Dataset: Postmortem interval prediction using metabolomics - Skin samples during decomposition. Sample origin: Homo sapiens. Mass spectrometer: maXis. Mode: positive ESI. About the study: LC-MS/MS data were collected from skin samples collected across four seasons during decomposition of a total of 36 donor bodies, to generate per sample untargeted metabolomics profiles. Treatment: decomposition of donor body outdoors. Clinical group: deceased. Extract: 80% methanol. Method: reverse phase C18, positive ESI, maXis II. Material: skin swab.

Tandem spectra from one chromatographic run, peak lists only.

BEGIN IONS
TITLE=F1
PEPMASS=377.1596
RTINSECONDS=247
105.034 108
125.097 26
149.045 26
149.064 57
150.062 24
160.963 34
160.990 134
171.035 42
179.000 74
189.040 56
191.061 45
197.014 45
197.047 20
197.083 53
198.007 22
209.034 22
209.065 30
209.150 25
215.022 65
237.034 23
255.053 23
258.100 999
259.096 68
260.101 23
277.079 65
278.080 35
279.139 37
289.109 22
289.139 35
295.085 326
296.093 23
297.069 23
299.072 23
313.094 143
314.094 36
358.189 22
END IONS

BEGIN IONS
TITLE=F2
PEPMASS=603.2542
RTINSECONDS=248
107.081 15
133.089 38
177.117 15
183.109 16
240.163 22
244.110 20
257.200 17
261.113 323
262.112 63
262.951 17
269.112 44
271.127 16
277.058 21
280.071 20
293.212 21
306.185 15
319.176 16
353.211 18
363.184 16
364.449 16
364.989 16
365.056 42
365.135 999
365.193 22
366.039 17
366.138 194
367.149 48
369.161 20
369.199 16
387.199 29
410.198 22
441.238 16
460.958 16
476.208 15
547.265 18
567.251 16
END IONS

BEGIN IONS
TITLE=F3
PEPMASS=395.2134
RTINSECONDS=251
107.079 199
123.051 189
125.087 165
139.117 165
141.095 172
159.024 179
165.057 175
167.073 168
175.116 120
179.076 134
185.125 604
193.112 175
193.133 185
205.153 175
211.148 213
217.117 182
221.199 165
223.043 172
224.162 151
227.067 182
229.053 151
233.082 251
281.120 151
296.104 216
313.206 172
316.131 134
321.134 175
327.078 189
333.293 134
337.066 172
349.164 130
359.263 141
377.242 268
393.178 148
393.230 258
395.212 999
END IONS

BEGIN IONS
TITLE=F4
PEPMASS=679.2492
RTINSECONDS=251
93.073 31
117.064 25
123.077 30
143.068 31
149.091 26
165.096 24
173.119 24
181.044 25
185.124 29
265.161 24
268.166 26
293.130 27
316.082 24
319.183 24
337.105 418
338.099 83
339.116 29
345.208 25
349.298 30
353.224 50
365.035 37
365.060 55
365.131 999
366.140 211
367.145 60
367.229 33
368.140 33
369.197 62
370.702 24
387.130 31
387.201 29
405.183 25
443.197 121
510.288 24
515.754 24
585.275 25
END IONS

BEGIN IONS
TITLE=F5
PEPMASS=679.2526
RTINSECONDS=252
89.055 19
95.047 18
122.069 21
124.085 21
165.077 28
177.110 40
186.146 23
187.085 23
209.153 20
213.040 22
221.133 21
227.074 18
268.228 25
269.100 29
278.148 23
282.099 19
285.087 18
298.079 24
337.038 33
337.103 444
337.190 20
338.110 111
351.200 40
353.233 23
365.135 999
366.135 210
367.139 43
369.212 29
387.209 29
427.122 18
437.171 20
445.179 30
453.335 19
475.277 22
600.244 21
669.397 19
END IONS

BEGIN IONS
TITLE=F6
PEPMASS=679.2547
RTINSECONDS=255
88.020 19
88.950 19
99.042 22
163.058 25
176.116 29
181.128 29
193.119 39
199.067 24
233.084 21
234.048 20
235.141 32
271.140 25
285.090 23
288.117 21
297.191 20
307.167 20
337.102 498
338.071 27
338.110 93
339.110 43
341.219 23
365.034 39
365.077 101
365.137 999
365.216 24
366.096 55
366.140 191
366.199 25
367.146 44
384.204 23
385.151 30
391.101 37
441.197 26
486.158 20
487.278 23
555.221 24
END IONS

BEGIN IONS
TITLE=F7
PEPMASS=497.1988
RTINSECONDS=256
97.854 21
155.110 25
163.076 33
172.070 22
197.084 25
199.035 19
199.065 30
235.166 20
242.999 23
252.238 23
257.128 20
259.028 48
259.091 722
260.098 87
260.972 27
261.109 999
262.116 115
271.105 34
299.131 20
314.248 21
317.137 36
337.087 30
343.097 23
377.140 23
384.170 19
417.180 18
437.171 44
462.320 21
463.332 26
471.206 18
477.211 23
479.301 18
495.221 20
495.314 22
495.352 21
497.200 266
END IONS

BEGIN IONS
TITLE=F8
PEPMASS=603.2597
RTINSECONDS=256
105.071 36
125.064 36
195.116 26
215.047 38
221.068 35
226.110 31
227.066 33
259.057 55
259.092 179
261.108 184
262.117 39
263.124 49
263.156 32
264.111 29
267.055 29
303.202 39
305.027 29
315.075 31
356.195 38
363.917 33
364.824 28
365.054 90
365.136 999
366.137 232
366.195 28
367.113 35
367.137 83
367.208 31
393.195 32
395.168 31
409.042 50
411.046 31
417.110 26
571.344 27
585.345 28
601.189 31
END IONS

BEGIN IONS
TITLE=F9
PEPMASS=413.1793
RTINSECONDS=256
91.054 569
95.048 345
97.079 345
97.109 339
101.054 436
111.058 291
123.047 315
125.100 375
149.061 733
150.066 400
163.062 279
165.135 672
171.098 309
175.110 454
179.039 279
182.977 424
185.097 291
189.109 793
192.149 345
193.078 502
205.085 339
207.102 297
227.128 999
235.125 400
239.056 424
239.145 297
259.063 309
278.159 315
282.123 339
295.173 309
296.095 448
364.231 345
394.201 309
394.264 436
397.221 569
411.198 490
END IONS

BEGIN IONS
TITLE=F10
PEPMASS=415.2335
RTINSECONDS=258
91.049 181
99.121 102
127.110 172
149.057 144
153.084 158
209.038 93
210.157 209
227.118 147
235.141 152
237.034 99
243.070 248
259.096 262
260.102 291
261.061 124
261.108 999
262.044 104
262.084 102
262.115 119
275.083 90
275.167 119
279.200 93
283.025 124
285.066 155
287.130 152
313.105 130
319.052 99
320.183 82
338.095 110
364.227 90
375.162 102
381.065 113
383.157 102
395.201 121
398.145 93
413.258 99
415.236 296
END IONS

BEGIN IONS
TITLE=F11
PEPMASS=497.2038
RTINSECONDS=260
93.065 87
117.066 73
139.115 75
147.112 58
171.104 55
172.129 49
188.067 58
189.108 93
207.099 55
231.132 57
233.084 76
235.144 89
240.073 49
249.076 47
259.086 42
260.080 92
261.106 999
262.091 105
262.112 109
287.167 62
297.146 43
299.188 53
303.029 60
317.141 52
337.077 106
365.139 58
377.069 73
377.164 94
411.203 43
417.184 59
436.175 50
436.273 44
437.193 112
438.158 48
479.280 48
495.233 60
END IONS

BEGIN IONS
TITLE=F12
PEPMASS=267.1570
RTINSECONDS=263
109.104 175
149.059 146
149.135 119
155.085 107
175.121 137
201.037 119
203.063 146
222.122 122
222.153 98
241.036 143
245.049 232
249.151 101
249.181 134
249.231 101
250.151 101
265.130 107
267.155 999
END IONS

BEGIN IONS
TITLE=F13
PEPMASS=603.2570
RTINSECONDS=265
149.131 37
172.118 38
174.144 61
177.108 47
196.951 53
219.089 45
235.143 47
261.074 49
261.106 321
262.117 65
277.214 64
288.097 42
289.109 53
291.122 42
321.200 65
327.149 62
337.075 45
337.104 70
339.221 43
340.131 72
340.196 49
345.215 58
352.208 39
365.028 42
365.137 999
366.141 110
367.154 74
373.184 63
380.164 40
385.168 44
387.124 37
390.039 68
409.053 63
432.282 41
587.390 43
601.402 40
END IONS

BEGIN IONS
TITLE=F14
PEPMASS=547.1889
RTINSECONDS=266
117.018 22
183.100 18
199.100 21
225.151 17
233.085 154
234.091 21
235.087 20
237.116 27
239.053 20
261.061 20
261.111 35
281.120 21
283.097 20
307.098 22
333.047 20
335.181 31
336.994 20
337.029 34
337.105 999
338.048 23
338.103 206
339.033 19
339.107 54
340.099 21
347.219 25
352.257 18
361.202 24
365.135 32
371.119 32
384.662 25
390.065 21
392.159 27
433.166 26
447.250 18
528.217 19
528.283 18
END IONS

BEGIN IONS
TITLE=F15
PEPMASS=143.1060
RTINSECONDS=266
95.464 999
107.079 795
END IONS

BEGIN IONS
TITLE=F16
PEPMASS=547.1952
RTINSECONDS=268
163.058 24
169.132 31
184.071 18
223.177 26
227.132 26
233.006 23
233.077 160
234.084 21
247.127 17
261.026 19
261.111 17
269.128 17
277.138 17
293.168 26
301.179 17
307.144 24
329.130 20
332.181 16
334.081 19
336.954 23
337.104 999
338.107 226
340.115 42
344.188 16
357.204 20
365.213 17
371.210 16
373.070 24
388.123 16
394.391 20
404.493 19
406.160 28
409.045 19
423.193 17
503.120 25
544.391 22
END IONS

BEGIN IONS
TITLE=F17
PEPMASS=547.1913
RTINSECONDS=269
79.929 23
154.086 31
160.103 37
171.104 32
176.094 33
177.023 30
183.135 26
227.113 40
229.986 27
233.081 308
234.123 25
259.103 25
261.120 57
267.050 32
267.165 29
285.859 24
290.075 37
296.100 27
305.097 36
328.024 27
335.073 30
336.988 47
337.025 50
337.104 999
338.113 139
339.107 27
351.185 33
365.012 25
378.134 32
384.181 31
422.233 24
460.164 41
475.110 29
500.276 33
525.232 22
545.298 27
END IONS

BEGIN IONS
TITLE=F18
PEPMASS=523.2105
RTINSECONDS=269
91.055 110
97.100 89
123.085 124
127.112 85
176.047 94
193.174 131
201.114 96
201.167 90
211.064 89
217.115 101
223.095 105
233.048 80
241.177 103
246.915 85
275.130 128
294.227 144
323.208 99
332.069 163
337.085 154
344.160 90
396.211 110
403.171 140
432.235 85
442.987 98
463.121 114
463.167 112
463.209 145
472.334 85
481.004 89
485.334 105
503.115 110
520.300 114
521.258 98
521.305 105
521.342 220
523.206 999
END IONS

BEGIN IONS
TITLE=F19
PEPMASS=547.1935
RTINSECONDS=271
79.043 35
133.050 31
135.118 36
154.061 24
160.991 27
163.081 21
177.054 24
179.105 36
180.150 22
193.088 18
227.142 24
233.083 196
234.078 79
249.184 17
268.150 31
277.080 20
301.143 18
307.085 21
307.111 30
307.157 19
315.164 20
323.197 37
327.219 18
336.221 21
337.012 27
337.106 999
337.181 23
338.107 202
339.107 54
350.139 28
407.074 20
425.189 21
505.081 19
510.166 18
513.165 29
533.323 35
END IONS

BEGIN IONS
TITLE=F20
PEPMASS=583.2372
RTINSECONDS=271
91.057 98
101.063 72
105.030 76
117.075 90
121.070 126
143.068 70
162.973 66
199.087 70
199.110 79
201.112 182
201.131 216
239.122 71
262.088 80
267.062 68
267.130 119
267.161 197
275.164 79
285.099 87
311.192 115
337.002 86
337.110 70
343.069 76
370.136 76
372.996 82
373.083 75
403.146 67
412.076 72
415.252 80
463.177 113
463.229 140
523.195 323
525.218 92
525.240 95
541.345 71
581.232 88
583.232 999
END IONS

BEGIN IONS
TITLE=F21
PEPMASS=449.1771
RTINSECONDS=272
149.064 39
149.126 62
150.058 51
171.103 46
173.084 37
184.064 49
201.150 46
220.136 48
234.108 41
239.117 39
245.133 33
249.047 39
254.851 33
261.101 39
261.120 35
264.162 36
276.197 57
277.197 51
289.098 44
307.147 41
308.785 41
314.921 37
319.096 35
333.067 99
333.098 86
373.022 33
376.231 37
413.305 36
429.268 33
430.253 34
432.275 33
447.143 36
447.202 40
447.244 69
447.279 40
449.180 999
END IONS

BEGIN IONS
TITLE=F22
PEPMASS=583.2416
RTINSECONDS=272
95.047 125
109.102 115
133.098 119
143.065 82
201.098 117
201.130 121
236.173 115
249.147 123
253.147 115
267.111 88
267.137 207
269.139 96
275.190 123
286.081 133
303.176 100
314.234 84
329.056 94
337.112 340
338.118 92
343.143 179
366.113 105
370.160 97
373.167 113
376.246 131
403.165 177
428.231 113
463.198 189
464.206 287
523.121 86
523.220 426
525.224 115
533.274 131
564.286 86
580.219 97
580.342 84
583.234 999
END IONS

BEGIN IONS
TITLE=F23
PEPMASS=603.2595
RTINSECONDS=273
81.034 51
103.057 69
125.098 55
152.097 55
158.126 72
173.066 53
178.995 43
180.113 45
227.136 72
228.154 49
236.138 50
243.145 43
245.074 50
258.131 46
261.109 271
262.103 84
271.962 40
281.053 40
294.151 42
295.232 65
299.196 41
319.140 82
337.092 100
346.210 55
365.134 999
366.139 142
367.162 62
367.219 47
396.105 43
409.035 52
411.043 41
435.149 58
503.071 42
506.234 43
583.311 68
600.316 42
END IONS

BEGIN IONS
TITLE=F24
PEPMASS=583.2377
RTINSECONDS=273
117.078 127
131.083 85
143.075 77
183.088 89
183.121 64
196.107 93
201.128 203
224.141 101
233.074 71
235.167 89
249.043 71
267.162 193
298.142 83
301.102 105
315.017 92
321.184 73
327.141 65
337.093 83
343.154 154
353.022 71
364.182 104
375.061 73
375.138 105
375.182 67
376.165 74
377.249 73
395.215 64
441.671 87
463.196 222
480.103 111
502.087 74
523.190 159
523.222 265
525.247 65
527.313 76
583.245 999
END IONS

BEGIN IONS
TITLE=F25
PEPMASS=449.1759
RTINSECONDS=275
89.045 40
89.061 108
105.033 219
120.025 37
149.025 642
149.059 999
149.996 40
150.024 140
150.068 164
163.068 67
193.083 701
194.088 67
197.004 31
203.135 34
211.097 72
217.118 34
227.113 45
229.035 41
233.080 40
237.074 451
238.084 120
241.130 34
245.104 35
261.109 32
281.093 46
294.204 35
298.106 45
341.044 31
341.103 250
342.101 109
381.085 36
429.216 48
429.251 67
430.226 38
447.208 35
449.176 291
END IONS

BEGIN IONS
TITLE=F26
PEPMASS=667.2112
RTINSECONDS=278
157.096 85
184.124 41
191.034 45
205.094 49
233.104 63
263.078 47
283.026 45
292.143 106
300.085 45
301.157 48
311.212 64
325.208 66
329.207 64
335.175 57
337.055 103
337.105 730
338.101 126
350.203 41
351.168 59
351.200 64
353.052 112
353.100 999
354.083 48
354.118 72
354.178 56
355.111 110
389.149 57
429.217 43
439.155 41
463.260 46
489.313 63
494.113 42
564.062 45
567.184 43
625.242 49
665.071 54
END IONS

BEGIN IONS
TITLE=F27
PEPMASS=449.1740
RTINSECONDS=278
105.033 380
112.037 330
115.073 338
127.093 478
132.100 288
149.060 999
162.149 274
167.038 309
191.074 429
194.078 345
207.098 373
223.137 324
226.047 232
232.094 324
236.100 387
239.091 324
239.124 471
259.170 394
267.134 303
272.197 309
275.135 204
285.036 429
293.087 239
293.158 352
295.232 246
337.088 317
376.267 303
379.195 401
385.154 246
406.191 211
413.231 309
429.224 591
433.255 288
447.167 457
447.213 942
447.256 246
END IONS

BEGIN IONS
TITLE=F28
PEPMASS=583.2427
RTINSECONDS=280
95.054 199
140.111 130
147.082 174
149.058 177
173.136 230
201.166 146
239.089 149
256.974 146
261.107 177
263.085 242
265.086 168
267.162 856
268.158 133
285.068 164
290.072 171
305.165 164
306.209 158
331.039 146
335.042 133
337.095 472
349.196 136
351.137 140
355.127 140
365.096 199
389.203 155
404.154 202
421.176 149
463.177 307
523.161 140
523.216 518
525.240 161
537.413 164
558.190 158
581.257 161
581.306 186
583.239 999
END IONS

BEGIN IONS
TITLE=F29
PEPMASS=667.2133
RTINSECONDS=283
139.117 174
159.077 243
169.100 297
173.094 285
218.131 183
225.080 183
225.099 177
234.164 171
283.149 190
287.127 171
309.132 171
314.201 174
323.221 275
337.058 237
337.104 866
338.054 218
338.111 790
338.177 187
347.188 240
351.181 398
353.047 367
353.097 999
370.163 209
407.134 190
416.144 205
429.186 278
489.203 278
527.236 228
528.256 183
549.220 566
609.186 285
609.226 645
610.200 190
610.265 262
611.226 357
665.341 237
END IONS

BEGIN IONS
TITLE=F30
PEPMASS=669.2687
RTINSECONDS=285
81.066 39
109.099 43
144.070 54
165.094 57
169.100 103
185.132 53
225.121 44
227.141 120
228.150 39
249.124 39
323.178 39
333.221 42
337.055 68
337.089 59
337.106 66
339.212 49
347.163 46
353.217 85
355.227 47
356.175 44
369.156 65
369.182 66
411.239 62
429.194 75
472.096 46
489.216 103
525.706 45
549.223 221
550.216 60
591.368 41
609.205 132
609.256 190
609.329 39
611.270 41
667.305 66
669.272 999
END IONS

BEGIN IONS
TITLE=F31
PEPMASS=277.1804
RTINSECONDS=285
119.085 87
140.081 80
144.128 16
149.022 79
190.976 46
201.124 69
205.092 66
215.187 36
219.044 82
233.131 46
251.181 86
258.151 49
259.127 73
277.181 999
END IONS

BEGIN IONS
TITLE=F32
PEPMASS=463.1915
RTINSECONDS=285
113.094 627
129.150 490
135.105 470
161.065 500
163.081 999
172.122 519
181.096 441
201.052 382
216.113 509
219.062 382
233.090 715
234.084 627
239.007 372
250.141 401
255.166 382
258.085 460
261.105 588
267.154 382
269.141 940
281.090 470
295.135 509
297.169 529
300.176 793
317.088 441
324.267 450
343.156 519
347.096 460
357.190 382
359.204 529
373.198 529
381.060 470
405.209 627
413.143 460
444.262 480
461.223 637
461.266 392
END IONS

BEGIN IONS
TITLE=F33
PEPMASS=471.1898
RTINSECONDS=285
143.086 69
168.032 52
181.132 63
209.138 43
222.075 79
227.127 379
228.104 58
231.030 45
233.027 45
233.073 158
234.078 51
244.169 52
245.055 51
245.109 45
245.146 129
251.218 43
253.068 54
259.092 53
261.064 67
261.111 999
262.096 56
263.122 42
267.051 59
283.152 78
313.108 62
331.053 72
345.120 43
404.223 43
414.098 52
415.286 53
419.277 41
435.302 50
449.172 43
453.248 212
454.260 59
469.152 71
END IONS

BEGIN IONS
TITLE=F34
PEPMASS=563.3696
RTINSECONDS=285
109.094 107
162.098 144
183.122 163
210.097 137
227.121 213
229.056 140
233.054 175
245.117 140
251.114 201
255.106 140
261.098 327
261.145 116
263.135 154
270.124 163
320.186 133
323.076 182
324.044 114
333.051 114
337.089 185
341.088 140
365.091 118
365.152 114
373.125 189
373.178 137
385.323 116
397.188 159
401.208 128
407.029 114
409.052 109
441.214 111
449.325 133
511.249 147
543.393 163
561.238 142
561.347 294
563.377 999
END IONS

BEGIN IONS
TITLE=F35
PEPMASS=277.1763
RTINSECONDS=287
105.028 709
121.094 579
123.117 854
139.149 883
159.107 695
159.131 232
181.110 739
230.960 579
232.195 767
242.152 652
258.193 767
259.101 492
261.172 695
261.223 999
END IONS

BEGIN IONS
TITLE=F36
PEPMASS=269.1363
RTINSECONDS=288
93.065 999
99.048 196
113.076 589
147.110 508
191.169 475
205.012 458
211.095 737
211.121 721
213.181 524
214.990 835
251.204 704
252.200 753
267.167 917
END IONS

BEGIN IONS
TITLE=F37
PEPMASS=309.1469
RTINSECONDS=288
91.056 110
93.071 223
97.109 115
109.073 83
128.043 81
135.082 93
137.061 226
137.095 91
156.053 90
159.081 117
161.062 90
162.049 78
162.072 123
165.078 122
175.072 88
175.093 118
179.078 95
185.098 144
189.032 107
202.075 149
207.146 78
211.116 95
213.160 101
225.047 91
235.076 179
250.128 73
255.153 88
263.077 96
265.211 76
267.099 73
273.190 117
291.129 91
291.195 154
294.126 88
307.176 78
309.147 999
END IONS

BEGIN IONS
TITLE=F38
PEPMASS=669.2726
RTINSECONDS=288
105.076 53
133.102 78
161.063 60
167.091 63
169.092 60
173.136 54
185.135 59
227.129 82
242.089 92
287.169 71
289.174 73
305.180 64
306.049 66
309.149 127
310.164 56
325.144 53
325.183 72
334.153 68
337.031 53
337.109 60
339.150 73
353.108 68
353.229 62
354.236 85
355.289 63
369.155 68
390.248 70
430.173 53
534.143 63
545.347 54
549.173 106
549.225 69
550.243 54
609.245 217
637.344 64
669.265 999
END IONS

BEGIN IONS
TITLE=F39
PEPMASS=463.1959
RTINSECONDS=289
97.097 38
107.055 34
109.090 44
139.078 33
147.120 46
149.063 28
149.126 30
183.102 35
200.126 33
215.025 34
217.132 40
228.135 35
235.062 31
239.159 38
243.092 83
244.083 29
247.079 33
255.154 31
267.051 37
296.156 47
320.237 31
323.120 30
342.149 27
347.106 160
351.111 29
410.183 42
417.269 38
421.154 32
425.264 35
431.102 30
443.254 41
444.288 40
461.218 47
461.307 37
461.349 37
463.196 999
END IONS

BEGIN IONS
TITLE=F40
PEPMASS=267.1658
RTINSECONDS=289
82.993 664
93.073 496
121.089 142
155.046 999
155.100 103
172.983 277
174.124 296
191.058 245
193.126 232
196.986 296
205.129 245
211.093 367
211.115 425
233.118 329
247.082 296
249.138 548
249.172 335
251.171 348
255.134 116
265.066 303
END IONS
